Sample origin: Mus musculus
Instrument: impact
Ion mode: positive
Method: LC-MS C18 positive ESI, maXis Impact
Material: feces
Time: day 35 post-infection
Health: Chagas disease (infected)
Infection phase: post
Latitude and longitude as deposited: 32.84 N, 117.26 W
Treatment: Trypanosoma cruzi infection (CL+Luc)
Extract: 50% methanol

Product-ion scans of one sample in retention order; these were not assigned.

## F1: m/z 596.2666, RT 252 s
+++ (50-100%)	462.270
++ (10-50%)	126.027; 208.068; 227.147; 319.246; 337.256; 338.259; 463.273
+ (0-10%)	145.107; 147.122; 157.106; 159.121; 161.137; 185.137; 199.152; 209.136; 211.152; 213.168; 225.167; 227.183; 228.150; 229.162; 241.162; 241.199; 248.099; 295.209; 295.245; 320.249; 339.262; 352.161; 354.176; 368.191; 464.270; 478.266; 480.281; 481.283

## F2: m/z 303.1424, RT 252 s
+++ (50-100%)	257.132
++ (10-50%)	180.106; 212.111; 229.138; 243.116; 258.135; 285.128
+ (0-10%)	105.075; 122.066; 124.083; 133.106; 136.081; 138.097; 148.080; 173.076; 187.091; 189.104; 198.092; 200.104; 201.104; 201.142; 213.109; 214.121; 215.087; 215.125; 226.081; 227.086; 227.122; 228.093; 229.100; 230.141; 240.101; 241.102; 242.109; 255.117; 275.145

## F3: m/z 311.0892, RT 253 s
+++ (50-100%)	156.081
++ (10-50%)	92.055; 108.050; 156.016
+ (0-10%)	93.061; 109.053; 110.065; 120.060; 125.063; 126.069; 127.054; 141.058; 154.066; 155.073; 157.018; 157.084; 158.012; 173.063; 218.027; 230.084; 236.038; 245.107; 246.108

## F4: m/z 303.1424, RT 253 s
+++ (50-100%)	229.137; 257.132
++ (10-50%)	148.080; 180.107; 201.142; 212.111; 215.087; 229.101; 243.117; 255.117; 258.137; 285.128
+ (0-10%)	121.102; 122.065; 124.081; 135.074; 136.079; 149.087; 159.122; 187.089; 189.107; 198.093; 199.092; 200.105; 213.109; 214.125; 215.123; 227.084; 227.120; 228.093; 230.141; 240.100; 241.102; 242.109; 243.068; 259.144

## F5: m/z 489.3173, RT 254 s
+++ (50-100%)	120.086; 233.169
++ (10-50%)	86.102; 116.076; 138.096; 168.070; 182.085; 229.158; 234.172; 261.163; 262.167; 345.147; 346.149; 349.142
+ (0-10%)	87.105; 108.050; 121.089; 122.065; 124.081; 139.098; 164.075; 169.074; 180.106; 230.162; 244.101; 271.112; 286.111; 289.123; 290.122; 304.118; 331.137; 347.153; 350.146; 361.145; 374.246; 487.350

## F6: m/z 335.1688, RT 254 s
+++ (50-100%)	257.132; 285.127
++ (10-50%)	215.086; 229.137; 241.101; 243.117; 255.117; 258.134; 283.111
+ (0-10%)	124.080; 136.082; 138.097; 148.081; 164.074; 166.091; 174.098; 187.091; 200.107; 212.112; 213.069; 213.109; 214.122; 215.122; 226.080; 227.085; 227.120; 228.093; 229.104; 230.141; 240.102; 242.109; 244.123; 256.121; 286.130; 301.122; 303.138

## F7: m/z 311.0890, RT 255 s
+++ (50-100%)	156.082
++ (10-50%)	92.055; 108.050; 154.066; 156.016; 245.107
+ (0-10%)	93.061; 109.053; 110.065; 120.060; 124.055; 125.063; 126.071; 127.055; 140.051; 141.058; 155.073; 157.018; 157.085; 158.013; 173.063; 218.027; 230.083; 246.111

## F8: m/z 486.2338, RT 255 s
+++ (50-100%)	120.086; 233.169; 345.148
++ (10-50%)	86.102; 116.076; 131.075; 138.096; 168.069; 182.085; 229.159; 234.170; 261.163; 263.143; 289.122; 346.149; 349.142; 350.146; 484.305
+ (0-10%)	103.080; 108.049; 110.076; 121.088; 124.079; 150.060; 156.083; 159.100; 164.074; 169.074; 180.107; 199.186; 244.099; 271.113; 286.111; 304.123; 438.298; 466.295

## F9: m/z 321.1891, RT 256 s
+++ (50-100%)	108.086; 136.081; 150.096; 168.107
++ (10-50%)	83.091; 126.096; 134.064; 138.096; 148.080; 151.081; 164.075; 166.091; 178.091; 194.086; 196.101
+ (0-10%)	106.070; 109.089; 122.102; 124.081; 132.085; 134.101; 135.072; 137.084; 149.085; 152.079; 169.108; 176.075; 179.093; 195.088; 197.105; 233.170; 261.164; 275.179; 285.162; 293.189; 303.173

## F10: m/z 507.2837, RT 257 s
+++ (50-100%)	382.262; 507.276
++ (10-50%)	126.027; 175.153; 203.148; 221.158; 383.264; 435.259
+ (0-10%)	81.075; 85.034; 109.107; 111.086; 119.090; 120.085; 121.105; 123.086; 125.102; 137.100; 144.106; 147.121; 161.136; 162.116; 175.116; 185.136; 193.162; 204.149; 222.159; 323.190; 328.162; 346.172; 381.278; 384.266; 408.113; 436.259; 448.203; 450.151

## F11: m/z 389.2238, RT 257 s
+++ (50-100%)	317.197
++ (10-50%)	318.201
+ (0-10%)	95.089; 105.073; 109.106; 119.092; 121.106; 123.120; 135.120; 139.118; 143.089; 145.105; 147.122; 149.134; 157.102; 159.121; 165.096; 167.077; 199.154; 259.159; 319.199; 323.095; 331.213; 344.117; 353.249

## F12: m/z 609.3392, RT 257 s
+++ (50-100%)	359.163; 466.236
++ (10-50%)	358.156; 360.167; 467.240; 468.249; 482.231; 485.253; 591.320
+ (0-10%)	166.091; 180.106; 287.142; 299.141; 301.159; 303.172; 330.158; 331.168; 337.255; 343.168; 344.176; 348.213; 361.169; 394.216; 421.238; 456.251; 462.270; 464.220; 465.227; 469.253; 483.234; 484.246; 486.253; 589.307; 592.322; 593.334; 609.334

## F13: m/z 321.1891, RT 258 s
+++ (50-100%)	108.086; 136.080; 150.096; 168.106
++ (10-50%)	83.091; 126.097; 134.065; 148.081; 151.080; 164.075; 166.090; 178.091; 194.086; 196.101
+ (0-10%)	105.075; 106.070; 109.089; 119.090; 120.086; 122.103; 124.081; 132.087; 134.100; 135.074; 137.084; 138.096; 149.086; 169.110; 176.076; 179.092; 195.091; 233.168; 259.146; 261.163; 275.175; 277.156

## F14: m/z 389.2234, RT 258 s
+++ (50-100%)	317.196
++ (10-50%)	318.201
+ (0-10%)	81.076; 109.072; 109.106; 119.091; 121.105; 123.121; 129.075; 131.092; 133.106; 135.084; 137.066; 145.107; 147.121; 149.101; 149.138; 157.105; 159.123; 161.135; 171.119; 185.137; 202.035; 216.051; 229.163; 241.166; 242.027; 243.033; 244.050; 260.042; 313.111; 319.198; 326.111; 331.213; 335.238; 353.249

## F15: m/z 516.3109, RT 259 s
+++ (50-100%)	126.027; 337.257; 462.269
++ (10-50%)	86.103; 121.105; 133.107; 147.122; 159.121; 161.137; 166.092; 173.136; 175.154; 180.105; 185.136; 189.131; 199.152; 208.067; 213.167; 227.147; 227.183; 243.179; 319.245; 338.260; 355.267; 437.304; 463.274; 480.281; 481.289
+ (0-10%)	157.103; 175.117; 177.129; 187.153; 209.134; 239.143; 295.246; 320.252

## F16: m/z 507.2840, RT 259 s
+++ (50-100%)	382.262
++ (10-50%)	85.034; 119.089; 120.087; 121.108; 126.027; 133.107; 137.100; 144.106; 145.107; 159.122; 175.153; 180.106; 185.135; 203.146; 213.163; 221.157; 222.159; 346.169; 381.280; 383.263; 435.254; 436.262
+ (0-10%)	107.090; 116.076; 123.086; 130.092; 147.119; 161.136; 162.117; 182.084; 197.137; 213.128; 215.145; 328.160; 505.314

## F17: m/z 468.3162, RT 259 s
+++ (50-100%)	110.077; 156.082
++ (10-50%)	180.107; 422.301; 466.294
+ (0-10%)	86.101; 95.066; 111.080; 125.101; 133.106; 137.065; 147.121; 151.114; 157.083; 159.093; 166.091; 173.135; 175.116; 181.107; 187.149; 188.154; 207.119; 211.151; 213.170; 271.211; 277.217; 342.159; 343.164; 344.172; 345.182; 346.180; 420.287; 423.306; 424.324; 448.336; 466.245

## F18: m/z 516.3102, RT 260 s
+++ (50-100%)	126.027; 337.256; 462.268
++ (10-50%)	147.120; 159.121; 161.137; 173.135; 199.150; 208.068; 213.169; 300.133; 319.244; 338.261; 355.266; 463.273; 480.280; 481.279
+ (0-10%)	145.105; 157.104; 171.120; 175.116; 175.154; 177.132; 185.138; 187.116; 197.136; 201.170; 211.152; 225.166; 227.145; 229.161; 241.161; 288.133; 356.266; 375.156; 464.267

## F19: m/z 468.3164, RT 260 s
+++ (50-100%)	110.076; 156.082
++ (10-50%)	180.107; 342.156; 344.173; 422.304; 466.293
+ (0-10%)	86.102; 109.106; 120.086; 121.105; 124.082; 125.102; 126.027; 147.122; 149.102; 151.117; 157.083; 157.106; 159.097; 166.092; 171.119; 181.110; 197.134; 205.102; 207.117; 251.103; 277.221; 297.159; 303.178; 343.165; 345.182; 420.287; 423.302; 424.324; 466.240

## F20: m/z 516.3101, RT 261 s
+++ (50-100%)	126.027; 337.255
++ (10-50%)	147.121; 159.121; 161.138; 173.137; 175.152; 199.152; 208.068; 213.167; 319.245; 338.260; 355.267; 462.270; 463.272; 480.279
+ (0-10%)	119.090; 128.023; 135.121; 145.105; 149.137; 163.116; 175.117; 177.131; 185.137; 187.151; 189.132; 209.137; 227.147; 227.185; 288.131; 300.130; 309.259; 320.246; 356.271; 481.284

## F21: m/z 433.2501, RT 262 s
+++ (50-100%)	361.222
++ (10-50%)	362.227
+ (0-10%)	159.100; 180.107; 247.091; 301.154; 303.183; 351.187; 363.227; 369.198; 375.237

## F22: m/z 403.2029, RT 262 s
+++ (50-100%)	331.175
++ (10-50%)	332.181; 345.191
+ (0-10%)	95.056; 95.090; 107.090; 116.077; 119.090; 120.087; 121.106; 133.106; 143.090; 145.104; 149.101; 151.114; 153.093; 167.074; 171.115; 173.135; 185.137; 192.101; 201.127; 215.093; 216.110; 243.111; 269.140; 273.138; 273.169; 274.175; 280.117; 333.172; 346.194; 348.292; 357.160; 357.197; 365.318

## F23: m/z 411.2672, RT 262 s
+++ (50-100%)	85.034; 123.049; 177.058; 249.152
++ (10-50%)	103.081; 123.087; 124.054; 131.076; 144.108; 145.034; 147.049; 149.065; 163.080; 178.061; 221.160; 250.155; 351.184; 409.222
+ (0-10%)	86.041; 107.091; 109.104; 117.039; 121.107; 133.107; 135.122; 137.064; 145.109; 157.106; 159.087; 159.120; 179.109; 235.146; 237.082; 267.163; 357.257; 409.281

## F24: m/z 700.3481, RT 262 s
+++ (50-100%)	450.171; 698.322
++ (10-50%)	451.177; 452.178; 573.239; 574.245; 575.252; 576.258
+ (0-10%)	180.106; 271.148; 274.101; 283.148; 284.156; 285.093; 287.112; 301.158; 302.166; 303.175; 304.179; 325.159; 378.149; 408.164; 409.168; 410.176; 453.178; 557.247; 577.266; 578.276; 680.318

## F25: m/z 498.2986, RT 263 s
+++ (50-100%)	184.078
++ (10-50%)	126.027; 337.256; 462.268
+ (0-10%)	86.103; 95.091; 104.113; 119.091; 125.004; 133.106; 145.105; 147.120; 157.105; 159.121; 161.138; 166.067; 171.122; 185.081; 185.137; 187.152; 199.154; 208.068; 209.138; 211.151; 213.167; 227.146; 227.183; 241.198; 319.245; 320.249; 338.259; 355.266; 463.272; 478.295; 479.301; 480.275

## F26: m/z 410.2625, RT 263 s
+++ (50-100%)	85.034; 123.049; 249.152
++ (10-50%)	144.107; 149.064; 163.080; 177.061; 221.156; 250.155; 351.183
+ (0-10%)	86.038; 95.090; 103.081; 107.091; 124.053; 131.077; 133.106; 135.120; 137.063; 137.102; 145.034; 145.107; 147.049; 147.084; 147.118; 150.068; 151.080; 159.122; 161.064; 175.078; 189.094; 222.161; 231.142; 267.162; 273.156; 352.189

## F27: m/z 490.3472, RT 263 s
+++ (50-100%)	345.148
++ (10-50%)	85.034; 86.102; 120.086; 121.106; 144.107; 185.168; 213.164; 233.168; 265.219; 275.204; 279.175; 293.214; 346.149; 377.234
+ (0-10%)	95.089; 109.106; 116.074; 119.091; 135.084; 135.122; 139.118; 145.104; 147.122; 155.111; 163.115; 166.089; 173.129; 180.106; 184.079; 189.119; 247.211; 257.192; 294.219; 327.139; 349.239

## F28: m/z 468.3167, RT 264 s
+++ (50-100%)	110.076; 156.081
++ (10-50%)	180.107; 422.304
+ (0-10%)	86.101; 91.060; 95.066; 95.091; 109.105; 111.079; 112.091; 121.105; 124.082; 133.106; 135.122; 137.063; 145.105; 147.122; 149.137; 157.085; 159.121; 181.107; 187.113; 193.100; 206.124; 277.220; 297.164; 303.172; 342.162; 345.150; 347.158; 404.296; 423.305; 424.315; 466.229; 466.293

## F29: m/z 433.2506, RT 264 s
+++ (50-100%)	361.222
++ (10-50%)	362.225
+ (0-10%)	107.091; 116.072; 120.072; 125.099; 131.087; 133.106; 137.064; 145.106; 147.122; 155.110; 159.120; 161.097; 165.094; 180.105; 194.124; 229.073; 229.159; 244.143; 247.088; 253.113; 253.199; 271.128; 271.208; 287.121; 303.183; 307.130; 333.175; 335.195; 351.188; 352.188; 363.233; 369.196; 370.200; 375.235

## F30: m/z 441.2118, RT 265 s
+++ (50-100%)	177.059
++ (10-50%)	145.033; 178.063
+ (0-10%)	117.038; 146.037; 149.064; 179.064; 248.132; 251.184; 265.159; 266.162; 269.194; 297.188; 315.198

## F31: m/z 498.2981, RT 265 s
+++ (50-100%)	184.077
++ (10-50%)	126.027; 337.256; 371.127; 462.270
+ (0-10%)	86.103; 104.113; 108.053; 125.004; 133.106; 147.122; 157.108; 159.120; 171.121; 175.154; 185.082; 185.136; 194.086; 199.152; 208.069; 209.136; 213.167; 225.168; 227.148; 227.183; 241.200; 283.113; 319.244; 338.259; 353.118; 359.164; 372.130; 414.302; 463.271; 478.299; 480.284

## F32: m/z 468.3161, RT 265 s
+++ (50-100%)	110.077; 156.081
++ (10-50%)	180.106; 422.304
+ (0-10%)	95.090; 99.087; 111.078; 121.107; 124.079; 131.076; 133.106; 135.121; 143.089; 145.107; 147.122; 149.139; 151.116; 157.083; 157.106; 159.092; 159.122; 161.137; 168.069; 269.192; 271.208; 277.220; 284.168; 287.202; 303.178; 342.157; 347.164; 385.036; 420.284; 423.308; 424.316; 466.294

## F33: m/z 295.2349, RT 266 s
+++ (50-100%)	124.081; 285.163
++ (10-50%)	83.089; 93.075; 110.065; 120.051; 120.085; 125.089; 126.096; 136.079; 151.118; 164.074; 211.127; 225.143; 226.150; 269.128; 270.137; 271.149; 283.148; 286.166
+ (0-10%)	81.074; 107.054; 107.090; 109.107; 121.109; 131.089; 133.107; 162.059; 162.118; 163.116; 166.089; 180.104; 181.985; 211.080; 239.156; 265.139

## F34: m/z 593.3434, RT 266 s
+++ (50-100%)	343.168; 344.175
++ (10-50%)	345.178; 468.251; 469.257; 591.319; 593.335
+ (0-10%)	346.181; 462.269; 466.235; 467.242; 470.262

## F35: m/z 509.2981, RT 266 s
+++ (50-100%)	384.277; 509.292
++ (10-50%)	85.034; 126.027; 180.106; 259.195; 297.210; 330.177; 383.293; 385.143; 385.278
+ (0-10%)	95.091; 109.107; 121.106; 125.101; 131.090; 135.122; 144.108; 145.108; 162.117; 177.168; 187.153; 194.196; 195.178; 255.171; 260.198; 298.213; 303.176; 325.200; 343.169; 343.214; 344.172; 348.187; 369.244; 387.265; 507.276

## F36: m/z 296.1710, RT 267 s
+++ (50-100%)	110.067; 124.080; 164.075; 211.127; 285.163
++ (10-50%)	83.092; 96.087; 125.088; 126.096; 132.087; 136.079; 166.092; 180.106; 210.122; 212.133; 225.142; 226.149; 239.158; 265.134; 269.131; 270.138; 271.148; 283.148; 284.155; 286.166
+ (0-10%)	133.108; 137.085; 145.105; 151.117; 162.089; 178.089; 197.113; 224.136; 272.153; 273.156; 282.136

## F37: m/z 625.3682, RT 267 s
+++ (50-100%)	373.178; 466.235
++ (10-50%)	180.106; 299.142; 374.182; 465.225; 467.239; 468.249; 498.261; 499.269; 591.319; 592.322; 593.333; 622.032
+ (0-10%)	140.113; 300.145; 301.159; 303.173; 343.167; 344.173; 359.163; 375.184; 406.211; 407.219; 422.243; 464.219; 469.252; 496.247; 497.249; 500.270; 501.255; 540.008; 590.310; 594.337; 623.032; 623.346

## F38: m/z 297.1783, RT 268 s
+++ (50-100%)	124.081; 211.127; 285.165
++ (10-50%)	83.092; 110.064; 125.088; 126.096; 136.082; 147.122; 164.075; 180.108; 197.113; 212.131; 223.130; 225.141; 269.131; 270.140; 271.145; 283.148; 284.158; 286.165
+ (0-10%)	79.062; 93.075; 96.086; 105.074; 107.090; 137.083; 157.104; 159.120; 165.080; 171.120; 194.031; 210.115; 226.147; 265.141; 272.147

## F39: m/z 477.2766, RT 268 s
+++ (50-100%)	405.249; 477.270
++ (10-50%)	406.251
+ (0-10%)	105.076; 120.084; 121.107; 123.122; 133.105; 135.123; 137.065; 145.104; 147.120; 166.087; 173.140; 180.107; 181.135; 183.095; 183.122; 185.135; 199.154; 201.133; 201.170; 213.165; 279.232; 301.159; 337.257; 347.131; 347.211; 351.157; 351.187; 355.135; 369.197; 407.265; 419.261; 462.269; 475.265

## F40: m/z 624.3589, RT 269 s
+++ (50-100%)	373.179; 466.236
++ (10-50%)	180.106; 299.142; 343.169; 374.183; 464.220; 465.227; 467.239; 468.249; 496.245; 498.263; 499.269; 500.242; 589.307; 591.319; 622.032
+ (0-10%)	301.157; 303.175; 344.174; 348.209; 359.164; 375.187; 377.177; 406.214; 469.253; 470.233; 484.246; 486.227; 488.239; 497.252; 501.244; 540.008; 590.307; 592.323; 593.334
